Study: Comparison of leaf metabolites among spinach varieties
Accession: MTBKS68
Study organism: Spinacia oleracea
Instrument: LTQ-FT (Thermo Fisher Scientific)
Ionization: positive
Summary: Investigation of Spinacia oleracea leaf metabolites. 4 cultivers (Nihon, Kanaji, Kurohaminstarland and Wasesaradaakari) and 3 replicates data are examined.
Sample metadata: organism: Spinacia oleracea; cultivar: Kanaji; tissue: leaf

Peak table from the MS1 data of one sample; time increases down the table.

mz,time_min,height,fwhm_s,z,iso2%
266.232,34.85,3.2e4,32,-,-
380.023,34.85,9.1e3,21,-,-
541.615,34.88,7.2e3,21,-,-
1238.349,34.92,1.7e4,13,-,-
609.261,34.92,1.4e4,174,-,-
249.206,34.92,1.2e4,19,-,-
715.553,34.92,7.5e3,57,-,-
142.097,34.95,2.3e4,13,-,-
235.182,34.95,1.4e4,19,-,-
198.185,34.95,9.1e3,21,-,-
608.266,34.95,7.3e3,19,-,-
810.399,34.99,1.9e4,17,-,-
469.355,35.06,3.5e4,14,-,-
188.019,35.06,9.9e3,21,-,-
1140.653,35.09,1.2e4,33,-,-
379.038,35.13,3.1e4,33,-,-
607.264,35.16,1.3e4,91,-,-
266.234,35.16,4.3e3,18,-,-
469.353,35.19,4.5e4,29,-,-
617.419,35.19,4.1e4,14,1,-
235.165,35.19,1.0e4,27,-,-
266.232,35.23,3.6e4,37,-,-
236.184,35.23,3.5e4,14,-,-
810.899,35.23,1.6e4,33,1,-
377.041,35.26,4.0e4,29,-,-
812.419,35.26,9.1e3,35,-,-
540.600,35.26,6.0e3,22,-,-
541.281,35.30,2.1e4,57,-,-
810.351,35.30,3.8e3,12,-,-
610.264,35.33,6.5e3,35,-,-
540.621,35.33,6.0e3,14,-,-
784.614,35.33,4.6e3,16,-,-
142.097,35.40,2.0e4,35,-,-
1495.726,35.40,1.2e4,91,-,-
405.209,35.40,5.9e3,14,-,-
304.636,35.43,4.1e3,18,-,-
914.510,35.47,3.9e4,10,1,-
381.035,35.53,1.1e4,31,-,-
249.206,35.57,1.3e4,35,-,-
224.185,35.57,9.3e3,12,-,-
188.017,35.57,8.6e3,35,-,-
377.965,35.57,3.8e3,12,-,-
787.593,35.60,6.4e3,14,-,-
142.097,35.64,1.5e4,14,-,-
415.197,35.64,1.0e4,20,-,-
785.604,35.64,6.2e3,16,-,-
570.325,35.64,5.8e3,14,-,-
540.956,35.64,4.7e3,20,-,-
142.097,35.70,2.0e4,12,-,-
394.304,35.70,1.1e4,43,-,-
469.339,35.70,4.3e3,22,-,-
840.400,35.74,4.1e4,18,1,-
826.383,35.74,9.1e3,24,-,-
609.264,35.77,1.4e4,53,-,-
823.337,35.77,9.1e3,22,-,-
347.076,35.80,4.5e3,12,-,-
826.404,35.84,6.8e3,20,-,-
377.041,35.87,3.9e4,16,1,82
359.076,35.87,6.1e3,16,-,-
266.232,35.91,4.2e4,29,-,-
726.358,35.91,1.1e4,33,-,-
553.261,35.91,6.8e3,14,-,-
1456.416,35.94,3.8e4,12,-,-
1091.813,35.94,3.2e4,14,-,-
541.281,35.94,2.4e4,14,-,-
1101.552,35.94,2.4e4,8,2,-
377.041,35.98,4.0e4,38,-,-
236.184,35.98,3.7e4,46,-,-
515.321,35.98,3.3e4,8,-,-
1101.802,35.98,3.2e4,12,-,-
1456.082,35.98,3.1e4,14,-,-
1455.750,35.98,2.8e4,10,1,-
1102.304,35.98,1.9e4,10,-,-
612.207,35.98,1.6e4,18,-,-
810.433,35.98,1.1e4,47,-,-
1103.700,35.98,1.1e4,24,-,-
235.165,35.98,1.1e4,58,-,-
391.284,35.98,6.3e3,40,-,-
142.097,36.01,1.8e4,12,-,-
1092.253,36.01,9.8e3,14,-,-
610.265,36.01,5.6e3,25,-,-
376.029,36.08,2.1e4,174,-,-
249.206,36.08,1.8e4,29,-,-
540.600,36.11,5.3e3,46,-,-
142.097,36.15,1.9e4,8,-,-
143.118,36.15,6.8e3,21,-,-
411.769,36.18,7.4e3,11,-,-
280.248,36.21,2.6e4,9,-,-
387.178,36.21,1.6e4,11,-,-
540.620,36.21,1.0e4,15,-,-
1133.738,36.21,8.2e3,17,-,-
382.029,36.24,9.4e3,72,-,-
235.183,36.24,5.7e3,11,-,-
294.264,36.27,1.3e4,17,-,-
266.228,36.27,8.9e3,19,-,-
224.185,36.27,7.7e3,9,-,-
418.222,36.30,2.7e4,9,-,-
790.379,36.30,2.3e4,7,-,-
995.452,36.30,2.0e4,15,1,-
932.630,36.30,1.2e4,39,-,-
753.549,36.30,8.6e3,25,-,-
787.594,36.30,8.5e3,15,-,-
610.262,36.30,4.3e3,10,-,-
762.210,36.33,4.5e4,11,1,64
280.248,36.33,2.5e4,23,-,-
621.352,36.33,2.3e4,9,-,-
376.042,36.33,1.4e4,35,-,-
810.433,36.33,1.1e4,19,-,-
432.237,36.33,1.0e4,9,-,-
553.261,36.43,1.2e4,13,-,-
934.505,36.50,2.3e4,11,-,-
810.899,36.52,3.1e4,17,-,-
394.320,36.52,2.9e4,19,-,-
142.097,36.52,2.9e4,13,-,-
609.261,36.52,2.2e4,14,-,-
622.273,36.52,1.5e4,9,-,-
934.758,36.52,1.4e4,14,-,-
811.380,36.52,1.1e4,39,-,-
1123.675,36.55,4.4e4,20,-,-
504.316,36.55,4.3e4,12,-,-
487.289,36.55,3.7e4,12,-,-
1140.649,36.55,1.7e4,31,-,-
612.208,36.55,1.5e4,7,-,-
505.156,36.58,3.8e4,13,-,-
505.150,36.58,3.5e4,10,-,-
861.358,36.58,3.4e4,15,-,-
294.112,36.61,3.8e4,10,-,-
726.357,36.61,1.7e4,18,-,-
188.019,36.61,1.2e4,36,-,-
392.293,36.61,1.1e4,46,-,-
126.544,36.63,4.6e4,10,-,-
1495.708,36.66,3.2e4,8,-,-
376.029,36.66,2.3e4,38,-,-
515.321,36.69,2.3e4,12,-,-
380.037,36.72,7.3e3,8,-,-
377.041,36.74,3.7e4,7,-,-
142.097,36.74,2.3e4,12,-,-
266.232,36.77,4.5e4,34,-,-
236.184,36.80,3.6e4,15,-,-
280.248,36.80,9.4e3,25,-,-
378.031,36.83,1.8e4,30,-,-
810.399,36.83,1.7e4,17,-,-
188.018,36.85,7.4e3,18,-,-
254.089,36.88,2.4e4,9,-,-
714.550,36.92,9.7e3,43,-,-
224.185,36.92,9.6e3,120,-,-
509.287,36.92,9.4e3,15,-,-
376.029,36.95,1.9e4,43,-,-
142.097,36.98,2.2e4,16,-,-
915.602,36.98,1.1e4,13,-,-
188.019,36.98,9.5e3,10,-,-
249.206,37.01,1.7e4,16,-,-
235.183,37.01,1.4e4,9,-,-
540.599,37.01,5.6e3,42,-,-
391.284,37.04,7.2e3,50,-,-
236.184,37.07,3.7e4,32,-,-
610.267,37.10,4.0e3,25,-,-
382.029,37.13,1.1e4,37,-,-
599.395,37.16,1.2e4,16,-,-
415.197,37.16,9.2e3,30,-,-
540.935,37.16,5.4e3,12,-,-
609.264,37.19,1.4e4,42,-,-
812.416,37.19,6.4e3,19,-,-
394.316,37.21,8.6e3,25,-,-
394.320,37.24,7.0e3,14,-,-
359.076,37.24,6.2e3,9,-,-
824.405,37.30,1.3e4,16,-,-
807.379,37.30,9.3e3,23,-,-
810.433,37.30,9.0e3,25,-,-
843.454,37.33,9.9e3,7,-,-
267.236,37.33,5.5e3,21,-,-
347.076,37.33,5.0e3,18,-,-
143.118,37.36,6.8e3,46,-,-
915.604,37.40,1.1e4,16,-,-
608.267,37.40,7.1e3,36,-,-
266.232,37.42,4.0e4,23,-,-
811.918,37.42,2.5e4,55,-,-
142.097,37.42,2.1e4,22,-,-
609.263,37.42,1.3e4,18,-,-
280.248,37.42,9.8e3,42,-,-
392.285,37.42,5.5e3,40,-,-
235.165,37.45,1.0e4,27,-,-
253.088,37.48,5.7e3,16,-,-
810.447,37.48,5.6e3,31,-,-
249.206,37.51,1.4e4,20,-,-
266.232,37.54,3.5e4,14,-,-
551.350,37.54,7.4e3,18,-,-
623.276,37.58,7.7e3,7,-,-
740.521,37.60,4.2e4,273,-,-
188.019,37.60,8.8e3,33,-,-
379.038,37.63,3.0e4,91,-,-
249.206,37.63,1.4e4,9,-,-
392.300,37.63,7.1e3,14,-,-
405.208,37.63,5.2e3,14,-,-
236.184,37.66,3.1e4,16,-,-
609.263,37.66,1.1e4,13,1,-
844.457,37.66,6.1e3,14,-,-
266.232,37.75,3.0e4,15,-,-
142.097,37.75,1.9e4,9,-,-
738.497,37.75,7.8e3,48,-,-
